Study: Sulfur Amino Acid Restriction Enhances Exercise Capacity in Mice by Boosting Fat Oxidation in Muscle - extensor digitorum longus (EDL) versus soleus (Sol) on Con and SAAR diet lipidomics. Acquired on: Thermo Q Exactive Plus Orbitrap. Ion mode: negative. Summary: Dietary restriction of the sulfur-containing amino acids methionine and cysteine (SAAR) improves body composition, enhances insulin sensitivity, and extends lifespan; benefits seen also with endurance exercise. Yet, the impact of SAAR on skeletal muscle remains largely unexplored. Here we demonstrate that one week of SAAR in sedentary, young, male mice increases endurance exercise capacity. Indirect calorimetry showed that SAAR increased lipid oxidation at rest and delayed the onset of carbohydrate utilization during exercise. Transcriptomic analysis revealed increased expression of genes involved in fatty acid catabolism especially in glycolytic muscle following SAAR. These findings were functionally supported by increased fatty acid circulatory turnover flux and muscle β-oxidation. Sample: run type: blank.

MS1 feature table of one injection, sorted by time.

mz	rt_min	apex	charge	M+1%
255.364	11.97	3.7e4	-	-
251.129	11.97	2.4e4	-	-
481.426	11.97	2.0e4	-	-
384.943	11.97	2.0e4	-	-
307.158	11.97	1.3e4	-	-
293.140	11.97	1.2e4	-	-
439.380	11.99	2.1e4	-	-
563.505	11.99	1.9e4	-	-
271.155	11.99	1.8e4	-	-
339.291	11.99	1.4e4	-	-
441.264	11.99	1.4e4	-	-
222.932	11.99	1.3e4	-	-
512.289	12.02	1.8e4	-	-
244.976	12.02	1.8e4	-	-
317.125	12.02	1.5e4	-	-
834.604	12.02	1.5e4	-	-
255.101	12.04	3.9e4	-	-
311.151	12.04	3.0e4	-	-
297.171	12.04	1.8e4	-	-
415.234	12.04	1.5e4	-	-
453.205	12.07	3.8e4	-	-
493.463	12.07	3.0e4	-	-
255.366	12.07	2.5e4	-	-
734.947	12.07	2.1e4	-	-
292.061	12.07	1.8e4	-	-
763.288	12.07	1.8e4	-	-
713.585	12.07	1.7e4	-	-
269.103	12.07	1.6e4	-	-
255.160	12.07	1.5e4	-	-
503.229	12.09	2.2e4	-	-
257.947	12.09	1.9e4	-	-
256.913	12.09	1.6e4	-	-
313.078	12.11	5.2e4	-	-
215.129	12.11	3.2e4	-	-
665.965	12.11	3.1e4	-	-
753.523	12.11	3.1e4	-	-
345.156	12.11	3.0e4	-	-
388.156	12.11	2.9e4	-	-
295.155	12.11	2.8e4	-	-
474.286	12.11	2.6e4	-	-
